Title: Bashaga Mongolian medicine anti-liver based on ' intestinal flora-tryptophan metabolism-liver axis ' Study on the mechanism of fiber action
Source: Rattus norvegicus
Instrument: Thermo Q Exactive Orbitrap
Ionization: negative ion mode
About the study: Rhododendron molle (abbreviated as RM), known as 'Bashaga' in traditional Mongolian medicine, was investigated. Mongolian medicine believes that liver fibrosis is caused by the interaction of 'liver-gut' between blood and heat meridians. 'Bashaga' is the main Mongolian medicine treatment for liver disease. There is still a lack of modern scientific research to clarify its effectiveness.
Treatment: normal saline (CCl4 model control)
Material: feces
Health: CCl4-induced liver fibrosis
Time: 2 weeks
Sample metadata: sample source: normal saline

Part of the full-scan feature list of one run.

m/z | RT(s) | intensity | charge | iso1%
139.0503 | 91 | 3.2e5 | - | -
338.1097 | 91 | 1.7e5 | - | -
214.8795 | 93 | 3.8e5 | - | -
187.8603 | 93 | 1.9e5 | - | -
216.8762 | 93 | 1.2e5 | - | -
255.8221 | 93 | 8.0e4 | - | -
170.8833 | 93 | 4.1e4 | - | -
263.9131 | 93 | 3.2e4 | - | -
146.9649 | 95 | 2.7e5 | - | -
195.9054 | 95 | 2.5e5 | - | -
141.8670 | 95 | 1.6e5 | - | -
168.8861 | 95 | 1.5e5 | - | -
143.8641 | 95 | 1.1e5 | - | -
189.8573 | 95 | 1.0e5 | - | -
186.8968 | 95 | 9.5e4 | - | -
287.9263 | 95 | 8.1e4 | - | -
257.8193 | 95 | 7.6e4 | - | -
193.8149 | 95 | 7.4e4 | - | -
289.9232 | 95 | 5.9e4 | - | -
219.8449 | 95 | 5.4e4 | - | -
248.9217 | 95 | 4.6e4 | - | -
221.8421 | 95 | 4.5e4 | - | -
164.8352 | 95 | 4.4e4 | - | -
213.8827 | 95 | 4.4e4 | - | -
175.9679 | 95 | 3.6e4 | - | -
152.8934 | 95 | 3.3e4 | - | -
114.9504 | 95 | 3.2e4 | - | -
170.9406 | 95 | 3.0e4 | - | -
229.0465 | 95 | 2.8e4 | - | -
303.9212 | 95 | 2.8e4 | - | -
209.9485 | 97 | 3.4e5 | 1 | 13
247.8923 | 97 | 1.6e5 | - | -
163.9279 | 97 | 1.2e5 | - | -
102.9475 | 97 | 1.1e5 | - | -
213.9161 | 97 | 8.2e4 | - | -
146.9604 | 97 | 7.4e4 | - | -
192.9582 | 97 | 4.0e4 | - | -
268.9199 | 97 | 3.3e4 | - | -
247.8989 | 97 | 3.2e4 | - | -
178.9770 | 97 | 2.8e4 | - | -
207.9181 | 99 | 1.6e5 | - | -
225.9263 | 99 | 1.5e5 | - | -
324.8461 | 99 | 8.2e4 | - | -
218.8760 | 99 | 7.6e4 | - | -
182.9186 | 99 | 5.8e4 | - | -
187.8729 | 99 | 5.2e4 | - | -
196.9258 | 99 | 4.5e4 | - | -
233.8795 | 99 | 4.3e4 | - | -
232.9392 | 99 | 4.1e4 | - | -
172.8627 | 99 | 3.7e4 | - | -
144.9423 | 99 | 3.5e4 | - | -
251.9494 | 99 | 3.3e4 | - | -
196.8941 | 99 | 3.2e4 | - | -
185.8921 | 99 | 3.2e4 | - | -
228.9044 | 99 | 2.9e4 | - | -
233.8432 | 99 | 2.9e4 | - | -
256.8932 | 99 | 2.5e4 | - | -
165.9080 | 99 | 2.3e4 | - | -
145.9407 | 99 | 2.0e4 | - | -
116.9612 | 99 | 1.6e4 | - | -
179.9355 | 102 | 1.1e5 | - | -
196.8845 | 102 | 1.1e5 | - | -
161.8489 | 102 | 8.5e4 | - | -
163.8460 | 102 | 7.0e4 | - | -
189.8654 | 102 | 6.9e4 | - | -
197.9017 | 102 | 6.4e4 | - | -
180.8989 | 102 | 5.0e4 | - | -
320.8864 | 102 | 4.7e4 | - | -
152.8939 | 102 | 4.5e4 | - | -
326.8465 | 102 | 4.3e4 | - | -
245.9033 | 102 | 4.2e4 | - | -
249.8918 | 102 | 4.1e4 | - | -
183.9125 | 102 | 3.7e4 | - | -
268.5054 | 102 | 3.5e4 | - | -
229.9156 | 102 | 3.3e4 | - | -
205.9354 | 102 | 3.2e4 | - | -
214.8588 | 102 | 3.0e4 | - | -
378.7783 | 102 | 2.7e4 | - | -
221.8746 | 102 | 2.4e4 | - | -
249.9291 | 102 | 2.3e4 | - | -
308.8739 | 102 | 2.3e4 | - | -
295.7363 | 102 | 2.2e4 | - | -
200.8505 | 102 | 2.2e4 | - | -
241.8928 | 102 | 2.2e4 | - | -
267.8074 | 102 | 2.1e4 | - | -
163.9505 | 102 | 1.5e4 | - | -
133.0131 | 104 | 3.8e5 | - | -
276.8678 | 104 | 3.1e5 | - | -
205.8391 | 104 | 2.7e5 | - | -
125.8720 | 104 | 1.8e5 | - | -
259.8777 | 104 | 1.8e5 | - | -
127.8691 | 104 | 1.4e5 | - | -
124.8901 | 104 | 1.2e5 | - | -
187.9411 | 104 | 1.2e5 | - | -
198.9358 | 104 | 8.8e4 | - | -
208.9360 | 104 | 8.5e4 | - | -
177.8439 | 104 | 8.1e4 | - | -
278.8532 | 104 | 7.9e4 | - | -
179.8410 | 104 | 7.3e4 | - | -
205.9150 | 104 | 7.3e4 | - | -
123.9008 | 104 | 5.7e4 | - | -
291.9891 | 104 | 5.6e4 | - | -
235.8436 | 104 | 4.7e4 | - | -
149.9121 | 104 | 4.5e4 | - | -
246.8639 | 104 | 4.4e4 | - | -
148.9178 | 104 | 4.3e4 | - | -
119.9064 | 104 | 4.3e4 | - | -
327.5607 | 104 | 4.3e4 | - | -
297.8273 | 104 | 4.0e4 | - | -
115.0025 | 104 | 3.8e4 | - | -
197.9059 | 104 | 3.2e4 | - | -
246.8862 | 104 | 3.1e4 | - | -
244.8844 | 104 | 3.1e4 | - | -
178.8833 | 104 | 3.1e4 | - | -
268.8124 | 104 | 3.1e4 | - | -
174.8631 | 104 | 2.9e4 | - | -
189.8700 | 104 | 2.8e4 | - | -
173.8624 | 104 | 2.7e4 | - | -
220.8726 | 104 | 2.4e4 | - | -
363.8762 | 104 | 2.2e4 | - | -
250.8583 | 104 | 2.2e4 | - | -
310.8644 | 104 | 2.1e4 | - | -
190.9278 | 106 | 3.3e5 | - | -
231.8824 | 106 | 1.4e5 | - | -
204.8632 | 106 | 1.1e5 | - | -
321.0829 | 106 | 7.7e4 | - | -
258.9017 | 106 | 6.9e4 | - | -
205.8604 | 106 | 6.0e4 | - | -
241.8824 | 106 | 5.3e4 | - | -
251.0049 | 106 | 4.9e4 | - | -
197.8891 | 106 | 4.9e4 | - | -
178.9151 | 106 | 4.3e4 | - | -
136.9087 | 106 | 4.2e4 | - | -
116.9236 | 106 | 4.0e4 | - | -
184.9142 | 106 | 3.2e4 | - | -
165.8935 | 106 | 3.0e4 | - | -
316.7786 | 106 | 3.0e4 | - | -
338.8590 | 106 | 3.0e4 | - | -
295.8432 | 106 | 2.9e4 | - | -
153.0218 | 106 | 2.8e4 | - | -
321.9994 | 106 | 2.2e4 | - | -
348.8591 | 106 | 2.1e4 | - | -
279.8610 | 106 | 1.9e4 | - | -
287.7757 | 106 | 1.7e4 | - | -
103.9190 | 108 | 2.3e5 | - | -
307.8560 | 108 | 1.9e5 | - | -
215.8681 | 108 | 1.1e5 | - | -
309.8564 | 108 | 5.4e4 | - | -
233.8557 | 108 | 5.3e4 | - | -
261.8750 | 108 | 5.2e4 | - | -
303.0723 | 108 | 4.4e4 | - | -
291.8838 | 108 | 4.3e4 | - | -
246.8952 | 108 | 4.0e4 | - | -
116.9232 | 108 | 4.0e4 | - | -
175.0604 | 108 | 4.0e4 | - | -
171.8653 | 108 | 3.1e4 | - | -
164.9264 | 108 | 2.9e4 | - | -
165.8431 | 108 | 2.7e4 | - | -
236.8525 | 108 | 2.0e4 | - | -
243.7905 | 108 | 1.9e4 | - | -
245.8559 | 108 | 1.7e4 | - | -
571.0601 | 108 | 1.7e4 | - | -
135.9009 | 108 | 1.5e4 | - | -
122.8930 | 110 | 3.9e5 | - | -
176.8361 | 110 | 2.7e5 | - | -
232.8584 | 110 | 1.4e5 | - | -
210.0879 | 110 | 1.3e5 | - | -
224.9085 | 110 | 1.1e5 | - | -
278.8648 | 110 | 9.6e4 | - | -
234.8556 | 110 | 9.5e4 | - | -
206.8603 | 110 | 8.7e4 | - | -
163.8965 | 110 | 8.1e4 | - | -
217.8653 | 110 | 7.8e4 | - | -
241.9112 | 110 | 7.1e4 | - | -
239.9031 | 110 | 6.8e4 | - | -
104.9267 | 110 | 6.7e4 | - | -
205.8524 | 110 | 6.6e4 | - | -
286.8966 | 110 | 6.3e4 | - | -
188.8576 | 110 | 6.1e4 | - | -
217.8537 | 110 | 5.7e4 | - | -
188.9121 | 110 | 5.1e4 | - | -
230.8743 | 110 | 4.5e4 | - | -
142.8749 | 110 | 4.1e4 | - | -
162.9129 | 110 | 4.0e4 | - | -
231.8945 | 110 | 4.0e4 | - | -
123.9453 | 110 | 3.9e4 | - | -
187.9043 | 110 | 3.0e4 | - | -
144.8719 | 110 | 2.5e4 | - | -
260.9941 | 110 | 2.5e4 | - | -
274.8726 | 110 | 2.3e4 | - | -
164.8945 | 110 | 2.2e4 | - | -
484.1391 | 110 | 2.1e4 | - | -
162.9326 | 110 | 2.1e4 | - | -
311.8515 | 110 | 2.1e4 | - | -
245.9709 | 110 | 1.9e4 | - | -
169.8940 | 110 | 1.6e4 | - | -
349.8670 | 110 | 1.5e4 | - | -
226.8236 | 112 | 2.8e5 | - | -
207.8362 | 112 | 2.6e5 | - | -
240.9019 | 112 | 1.3e5 | - | -
146.9224 | 112 | 1.2e5 | - | -
217.0825 | 112 | 9.5e4 | - | -
301.9418 | 112 | 8.9e4 | - | -
203.8448 | 112 | 8.6e4 | - | -
192.9281 | 112 | 5.1e4 | - | -
247.8535 | 112 | 4.7e4 | - | -
303.8869 | 112 | 4.6e4 | - | -
280.8685 | 112 | 3.9e4 | - | -
105.9346 | 112 | 3.6e4 | - | -
336.8588 | 112 | 3.4e4 | - | -
328.9613 | 112 | 3.1e4 | - | -
234.8630 | 112 | 2.3e4 | - | -
141.9115 | 112 | 2.2e4 | - | -
256.8462 | 112 | 2.1e4 | - | -
182.8959 | 112 | 2.0e4 | - | -
125.8978 | 112 | 1.9e4 | - | -
297.9827 | 112 | 1.8e4 | - | -
322.1144 | 114 | 1.2e5 | 1 | 13
203.8553 | 114 | 1.1e5 | - | -
253.8428 | 114 | 7.6e4 | - | -
226.9089 | 114 | 6.0e4 | - | -
341.8363 | 114 | 3.2e4 | - | -
215.9261 | 114 | 2.8e4 | - | -
271.9864 | 114 | 2.7e4 | - | -
176.9856 | 114 | 2.5e4 | - | -
218.8527 | 114 | 2.5e4 | - | -
181.9167 | 114 | 2.2e4 | - | -
216.8890 | 114 | 2.2e4 | - | -
222.0075 | 114 | 2.0e4 | - | -
314.8174 | 114 | 1.7e4 | - | -
138.9058 | 114 | 1.4e4 | - | -
178.8332 | 116 | 2.7e5 | - | -
173.9254 | 116 | 1.1e5 | - | -
262.0020 | 116 | 9.6e4 | - | -
209.8333 | 116 | 9.1e4 | - | -
317.9368 | 116 | 8.1e4 | - | -
128.0705 | 116 | 6.9e4 | - | -
220.8341 | 116 | 5.9e4 | - | -
163.9127 | 116 | 5.3e4 | - | -
180.9181 | 116 | 4.6e4 | - | -
106.9424 | 116 | 4.3e4 | - | -
257.8564 | 116 | 4.3e4 | - | -
263.8663 | 116 | 3.8e4 | - | -
181.8381 | 116 | 3.4e4 | - | -
241.7932 | 116 | 3.0e4 | - | -
263.8767 | 116 | 2.9e4 | - | -
194.9236 | 116 | 2.5e4 | - | -
279.8483 | 116 | 2.3e4 | - | -
161.9247 | 116 | 2.3e4 | - | -
160.0243 | 116 | 2.1e4 | - | -
205.9025 | 116 | 2.1e4 | - | -
353.9134 | 116 | 2.0e4 | - | -
219.8623 | 116 | 1.9e4 | - | -
244.0461 | 118 | 1.8e5 | - | -
350.1094 | 118 | 1.6e5 | 1 | 19
665.2145 | 118 | 1.1e5 | - | -
319.9336 | 118 | 5.1e4 | - | -
323.0286 | 118 | 5.0e4 | - | -
711.2201 | 118 | 4.6e4 | - | -
728.2094 | 118 | 4.5e4 | - | -
337.9943 | 118 | 4.4e4 | - | -
173.0560 | 118 | 4.4e4 | - | -
182.0451 | 118 | 4.4e4 | - | -
151.0062 | 118 | 2.8e4 | - | -
139.0503 | 121 | 3.3e5 | - | -
473.1514 | 121 | 3.2e5 | 1 | 20
233.9722 | 121 | 3.2e5 | - | -
227.9364 | 121 | 2.0e5 | - | -
188.0016 | 121 | 1.5e5 | - | -
140.0819 | 121 | 1.5e5 | - | -
231.0983 | 121 | 1.4e5 | - | -
459.1358 | 121 | 1.3e5 | - | -
224.0231 | 121 | 1.2e5 | - | -
101.0231 | 121 | 1.2e5 | - | -
252.9465 | 121 | 1.1e5 | - | -
163.0603 | 121 | 1.0e5 | - | -
208.0281 | 121 | 9.3e4 | - | -
476.1257 | 121 | 9.1e4 | - | -
158.0449 | 121 | 8.8e4 | - | -
238.9762 | 121 | 8.3e4 | - | -
163.0240 | 121 | 8.2e4 | - | -
318.1307 | 121 | 8.0e4 | - | -
244.9391 | 121 | 7.3e4 | - | -
519.1567 | 121 | 7.2e4 | - | -
621.0972 | 121 | 6.9e4 | - | -
204.0872 | 121 | 6.8e4 | - | -
413.1303 | 121 | 6.7e4 | - | -
201.0875 | 121 | 6.7e4 | - | -
283.9981 | 121 | 6.6e4 | - | -
250.9979 | 121 | 6.3e4 | - | -
163.0062 | 121 | 6.2e4 | - | -
244.1302 | 121 | 6.1e4 | - | -
200.9490 | 121 | 6.0e4 | - | -
333.1306 | 121 | 5.8e4 | - | -
178.0171 | 121 | 5.8e4 | - | -
222.9914 | 121 | 5.4e4 | - | -
281.0881 | 121 | 4.9e4 | - | -
458.0613 | 121 | 4.8e4 | - | -
269.8792 | 121 | 4.8e4 | - | -
261.9291 | 121 | 4.7e4 | - | -
200.9970 | 121 | 4.6e4 | - | -
250.0025 | 121 | 4.5e4 | - | -
327.0957 | 121 | 4.4e4 | - | -
112.9980 | 121 | 4.1e4 | - | -
261.9416 | 121 | 4.0e4 | - | -
401.1308 | 121 | 3.9e4 | - | -
267.0181 | 121 | 3.7e4 | - | -
244.0937 | 121 | 3.6e4 | - | -
294.1196 | 121 | 3.5e4 | - | -
303.1200 | 121 | 3.3e4 | - | -
355.1249 | 121 | 3.1e4 | - | -
195.0326 | 121 | 2.5e4 | - | -
237.0072 | 121 | 2.4e4 | - | -
299.1361 | 121 | 2.2e4 | - | -
344.8649 | 121 | 1.8e4 | - | -
236.0232 | 123 | 3.1e5 | - | -
399.1145 | 123 | 2.8e5 | 1 | 17
245.0778 | 123 | 2.2e5 | - | -
566.1575 | 123 | 1.8e5 | - | -
184.0720 | 123 | 1.6e5 | - | -
341.1091 | 123 | 1.6e5 | - | -
217.1190 | 123 | 1.5e5 | - | -
187.1081 | 123 | 1.5e5 | - | -
314.0553 | 123 | 1.4e5 | - | -
209.0121 | 123 | 1.3e5 | - | -
339.0938 | 123 | 1.2e5 | - | -
153.0296 | 123 | 1.1e5 | - | -
603.1779 | 123 | 1.1e5 | - | -
305.0813 | 123 | 1.0e5 | - | -
228.0987 | 123 | 1.0e5 | - | -
218.1030 | 123 | 9.2e4 | - | -
242.0782 | 123 | 8.1e4 | - | -
262.1297 | 123 | 7.9e4 | - | -
288.1203 | 123 | 7.6e4 | - | -
385.0383 | 123 | 7.5e4 | - | -
721.2043 | 123 | 7.4e4 | - | -
536.1469 | 123 | 5.7e4 | - | -
371.1196 | 123 | 5.7e4 | - | -
251.0771 | 123 | 5.6e4 | - | -
357.0502 | 123 | 5.5e4 | - | -
135.0434 | 123 | 5.1e4 | - | -
234.0074 | 123 | 5.0e4 | - | -
539.1388 | 123 | 4.7e4 | - | -
263.0344 | 123 | 4.6e4 | - | -
250.0390 | 123 | 4.1e4 | - | -
306.0500 | 123 | 3.7e4 | - | -
172.0971 | 123 | 3.6e4 | - | -
188.0921 | 123 | 3.5e4 | - | -
160.0606 | 123 | 3.5e4 | - | -
220.0724 | 123 | 3.2e4 | - | -
158.0813 | 123 | 3.1e4 | - | -
287.1251 | 123 | 3.0e4 | - | -
250.0932 | 123 | 2.5e4 | - | -
215.0668 | 123 | 2.4e4 | - | -
159.0290 | 123 | 2.4e4 | - | -
152.8941 | 123 | 2.1e4 | - | -
171.9461 | 125 | 2.9e5 | - | -
231.9313 | 125 | 2.3e5 | - | -
149.0446 | 125 | 2.2e5 | - | -
188.9485 | 125 | 1.4e5 | - | -
305.1356 | 125 | 1.4e5 | - | -
213.8887 | 125 | 1.1e5 | - | -
346.0558 | 125 | 1.0e5 | - | -
218.9820 | 125 | 8.3e4 | - | -
190.0714 | 125 | 7.6e4 | - | -
215.8859 | 125 | 7.5e4 | - | -
144.9584 | 125 | 6.1e4 | - | -
259.8718 | 125 | 5.9e4 | - | -
178.9197 | 125 | 5.0e4 | - | -
223.9371 | 125 | 4.1e4 | - | -
352.1256 | 125 | 4.1e4 | - | -
207.9392 | 125 | 4.0e4 | - | -
270.9355 | 125 | 3.2e4 | - | -
145.0497 | 125 | 3.2e4 | - | -
240.9083 | 125 | 3.2e4 | - | -
119.0338 | 125 | 3.1e4 | - | -
179.9102 | 125 | 2.3e4 | - | -
280.1038 | 127 | 1.3e5 | - | -
205.0283 | 127 | 1.2e5 | - | -
334.0352 | 127 | 9.2e4 | - | -
281.1256 | 127 | 3.8e4 | - | -
244.1190 | 127 | 3.2e4 | - | -
256.0034 | 127 | 2.8e4 | - | -
134.8956 | 127 | 2.7e4 | - | -
138.0186 | 127 | 1.9e4 | - | -
275.1250 | 129 | 2.4e5 | - | -
148.0428 | 129 | 1.1e5 | - | -
273.9662 | 129 | 9.6e4 | - | -
293.9744 | 129 | 7.2e4 | - | -
296.0888 | 129 | 3.6e4 | - | -
236.0674 | 129 | 3.6e4 | - | -
377.1565 | 129 | 2.9e4 | - | -
331.9161 | 129 | 2.9e4 | - | -
272.0889 | 131 | 3.4e5 | 1 | 11
221.9496 | 131 | 2.4e5 | - | -
137.0346 | 131 | 1.9e5 | - | -
282.8664 | 131 | 1.5e5 | - | -
284.8635 | 131 | 1.4e5 | - | -
143.0452 | 131 | 1.3e5 | - | -
240.9237 | 131 | 1.1e5 | - | -
